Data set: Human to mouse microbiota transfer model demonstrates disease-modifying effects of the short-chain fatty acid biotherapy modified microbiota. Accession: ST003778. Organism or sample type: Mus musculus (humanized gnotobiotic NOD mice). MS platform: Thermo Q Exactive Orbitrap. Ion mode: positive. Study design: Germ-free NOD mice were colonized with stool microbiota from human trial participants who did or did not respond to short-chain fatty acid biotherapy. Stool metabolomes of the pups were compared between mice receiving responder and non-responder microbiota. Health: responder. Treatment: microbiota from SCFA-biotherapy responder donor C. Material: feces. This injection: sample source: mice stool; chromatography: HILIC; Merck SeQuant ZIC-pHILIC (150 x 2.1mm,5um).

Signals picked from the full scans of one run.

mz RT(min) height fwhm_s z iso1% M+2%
390.2007 16.08 1.1e6 20 - - -
218.1504 16.09 3.0e6 19 - - -
417.1874 16.09 1.3e6 20 - - -
307.0962 16.11 3.3e6 15 - - -
246.1566 16.11 2.9e6 28 - - -
270.1006 16.11 2.4e6 15 - - -
270.1453 16.11 1.5e6 27 - - -
319.1620 16.12 4.1e6 19 - - -
351.1763 16.12 2.4e6 78 - - -
307.1502 16.12 1.2e6 23 - - -
427.2447 16.14 4.8e6 20 1 27 -
291.1545 16.14 2.3e6 19 - - -
271.1285 16.14 2.2e6 13 - - -
295.1657 16.14 1.3e6 12 - - -
283.1409 16.14 1.3e6 14 - - -
260.0769 16.14 1.1e6 24 - - -
257.1502 16.15 3.4e6 20 1 12 -
345.1067 16.17 1.3e6 21 - - -
353.2074 16.17 1.2e6 15 - - -
286.1766 16.17 1.1e6 13 - - -
192.1388 16.18 1.4e6 80 - - -
221.0773 16.20 3.8e6 14 - - -
261.1448 16.20 2.9e6 14 - - -
171.1496 16.22 5.4e6 25 1 11 -
407.2294 16.23 5.8e6 17 - - -
220.0823 16.26 2.1e6 15 - - -
408.2333 16.28 1.4e6 18 - - -
326.0495 16.29 2.9e6 101 - - -
197.0985 16.29 2.0e6 17 2 19 -
343.1622 16.29 1.8e6 23 - - -
304.1875 16.31 2.4e6 15 1 15 -
285.1568 16.31 1.5e6 20 - - -
400.2075 16.32 1.1e6 19 - - -
358.2093 16.34 1.2e6 12 - - -
271.1408 16.36 5.5e6 16 2 25 -
302.0277 16.36 1.1e6 15 - - -
511.2931 16.37 1.4e6 55 - - -
327.1066 16.40 3.9e6 15 1 15 -
267.1343 16.40 2.4e6 15 1 18 -
293.1347 16.40 1.1e6 29 - - -
264.0719 16.42 2.6e6 16 - - -
317.1462 16.43 4.5e6 19 1 15 -
404.2147 16.45 3.7e6 30 - - -
421.2449 16.45 1.7e6 17 1 21 -
246.1273 16.45 1.3e6 67 - - -
262.1400 16.46 2.3e6 13 - - -
262.0498 16.46 1.5e6 14 - - -
234.1089 16.48 1.4e6 18 - - -
277.1516 16.48 1.3e6 14 - - -
717.4675 16.48 1.2e6 70 - - -
378.1875 16.49 2.3e6 14 - - -
531.2679 16.51 3.1e6 31 - - -
205.9856 16.51 1.6e6 15 - - -
329.0981 16.53 4.2e6 15 1 14 -
278.0876 16.53 2.0e6 22 - - -
185.0562 16.53 1.5e6 17 - - -
282.1936 16.53 1.5e6 27 - - -
169.0329 16.54 1.6e6 14 - - -
335.1009 16.54 1.1e6 17 - - -
326.1715 16.56 3.7e6 16 1 21 -
301.1167 16.56 1.4e6 21 - - -
312.1557 16.57 1.5e6 14 - - -
466.2145 16.57 1.4e6 23 - - -
264.1637 16.57 1.1e6 12 - - -
272.1361 16.59 2.1e6 15 - - -
292.1028 16.60 1.7e6 17 - - -
253.1186 16.62 2.1e6 16 1 26 -
276.1542 16.62 1.5e6 13 - - -
305.1465 16.63 2.1e6 19 - - -
286.1517 16.65 1.1e6 15 - - -
246.1090 16.66 2.5e6 16 1 11 -
344.1819 16.68 1.7e6 23 - - -
413.2290 16.68 1.6e6 17 1 26 -
304.1617 16.68 1.1e6 15 - - -
393.2138 16.69 4.4e6 16 1 24 -
148.0971 16.69 4.1e6 53 - - -
94.9297 16.69 3.8e6 27 - - -
258.1204 16.71 1.2e6 16 - - -
304.1183 16.71 1.1e6 31 - - -
310.1766 16.79 2.4e6 14 1 22 -
202.1318 16.80 1.3e6 16 - - -
337.1727 16.83 2.2e6 20 - - -
250.0514 16.85 5.5e6 86 1 11 -
392.1756 16.85 2.7e6 17 - - -
449.2074 16.85 2.2e6 22 1 23 -
347.1225 16.85 1.3e6 23 - - -
176.8758 16.86 3.8e6 35 - - -
94.9297 16.86 3.5e6 9 - - -
160.9018 16.86 2.8e6 50 - - -
364.1007 16.88 1.7e6 46 1 19 -
285.0963 16.88 1.1e6 11 - - -
546.2037 16.88 1.1e6 29 - - -
232.1411 16.89 2.1e6 22 - - -
258.1451 16.89 2.0e6 17 1 20 -
160.1336 16.89 1.3e6 26 - - -
372.1920 16.91 1.7e6 20 - - -
329.2072 16.91 1.2e6 41 - - -
437.2400 16.94 3.4e6 17 1 25 -
191.1395 16.94 2.2e6 18 - - -
180.1234 16.94 1.5e6 23 - - -
426.1990 16.94 1.1e6 20 - - -
584.1593 16.96 3.1e6 28 1 27 -
289.0673 16.96 1.1e6 19 - - -
522.2035 16.97 1.7e6 41 - - -
308.1282 16.97 1.3e6 11 - - -
307.2495 16.99 1.9e6 52 - - -
491.3003 17.00 2.2e6 57 - - -
287.1009 17.00 1.7e6 15 - - -
309.0864 17.00 1.6e6 18 - - -
389.1915 17.00 1.2e6 17 - - -
273.1572 17.00 1.2e6 16 - - -
395.0734 17.05 3.5e6 16 1 22 -
279.1556 17.05 3.4e6 27 1 12 -
302.1714 17.05 2.7e6 27 - - -
233.1502 17.05 2.0e6 17 - - -
227.1142 17.05 2.0e6 16 - - -
218.1252 17.05 1.8e6 16 - - -
279.1380 17.05 1.1e6 27 - - -
449.2400 17.06 3.2e6 24 1 34 -
146.1655 17.06 2.9e6 109 - - -
363.1511 17.06 1.5e6 15 - - -
323.1562 17.06 1.1e6 13 - - -
637.3155 17.08 4.4e6 11 1 26 -
366.1395 17.08 1.3e6 32 - - -
563.2299 17.08 1.2e6 29 - - -
327.1475 17.09 2.8e6 18 - - -
94.9297 17.09 2.5e6 23 - - -
675.2695 17.09 1.4e6 10 - - -
345.1637 17.09 1.2e6 10 - - -
423.1356 17.09 1.2e6 21 - - -
186.6183 17.11 2.4e6 28 2 22 -
362.1680 17.11 1.7e6 27 - - -
371.1814 17.11 1.3e6 22 - - -
190.1191 17.11 1.2e6 15 - - -
394.1937 17.11 1.1e6 16 - - -
265.1298 17.12 3.5e6 23 - - -
319.1224 17.12 2.4e6 15 - - -
379.1000 17.12 2.2e6 16 - - -
544.3103 17.12 1.4e6 30 - - -
319.1112 17.12 1.2e6 15 - - -
319.2220 17.12 1.2e6 18 - - -
400.2285 17.14 1.9e6 15 - - -
319.2122 17.14 1.2e6 8 - - -
272.6585 17.14 1.2e6 31 - - -
288.1567 17.15 1.1e6 10 - - -
452.2244 17.17 4.7e6 18 - - -
293.1712 17.17 3.2e6 16 - - -
255.1706 17.17 2.6e6 69 - - -
457.2046 17.17 1.3e6 26 - - -
372.2283 17.17 1.1e6 27 - - -
369.1783 17.20 1.4e6 24 - - -
402.1623 17.21 1.2e6 15 - - -
335.1567 17.23 2.2e6 16 - - -
391.1827 17.23 1.8e6 18 - - -
390.1996 17.24 2.1e6 49 - - -
453.2068 17.24 1.1e6 20 - - -
209.1395 17.26 1.8e6 16 - - -
302.1349 17.26 1.6e6 13 - - -
222.1087 17.28 4.2e6 16 1 9 -
327.1227 17.28 1.7e6 15 - - -
352.1144 17.29 1.3e6 15 - - -
387.1620 17.31 1.2e6 21 - - -
344.1568 17.34 4.5e6 17 - - -
176.1033 17.34 1.2e6 16 - - -
347.1227 17.35 1.4e6 18 1 24 -
365.1671 17.37 2.3e6 21 - - -
463.2035 17.37 1.7e6 24 - - -
425.2139 17.37 1.5e6 18 - - -
385.2096 17.37 1.3e6 15 - - -
120.1021 17.40 1.1e6 15 - - -
422.1705 17.41 4.3e6 27 - - -
162.0764 17.41 3.9e6 71 - - -
353.1137 17.43 1.4e6 15 - - -
277.1761 17.46 1.8e6 60 - - -
330.0937 17.48 3.1e6 16 1 20 -
386.1911 17.51 2.0e6 15 1 26 -
180.0872 17.55 4.5e6 25 1 10 -
383.1238 17.55 3.2e6 19 1 17 -
160.0972 17.57 3.7e6 44 - - -
404.2150 17.57 2.5e6 27 - - -
200.0560 17.57 1.3e6 20 - - -
299.1724 17.58 1.5e6 25 - - -
178.1079 17.62 1.9e6 43 - - -
430.2193 17.66 1.4e6 17 1 31 -
199.1142 17.66 1.2e6 19 - - -
181.1340 17.68 1.7e6 46 - - -
205.1189 17.69 3.2e6 25 - - -
267.1570 17.69 2.5e6 21 - - -
206.1219 17.69 1.3e6 41 - - -
291.1554 17.71 3.5e6 33 - - -
138.1029 17.74 2.8e6 31 - - -
391.1826 17.79 2.2e6 19 - - -
160.0761 17.80 1.5e6 72 - - -
359.2177 17.83 1.1e6 44 - - -
148.1442 17.85 1.4e6 5 - - -
320.1818 17.85 1.1e6 11 - - -
228.6143 17.86 3.4e6 15 2 23 -
307.1618 17.90 3.7e6 15 - - -
416.2021 17.90 3.1e6 14 - - -
148.1456 17.90 2.6e6 7 - - -
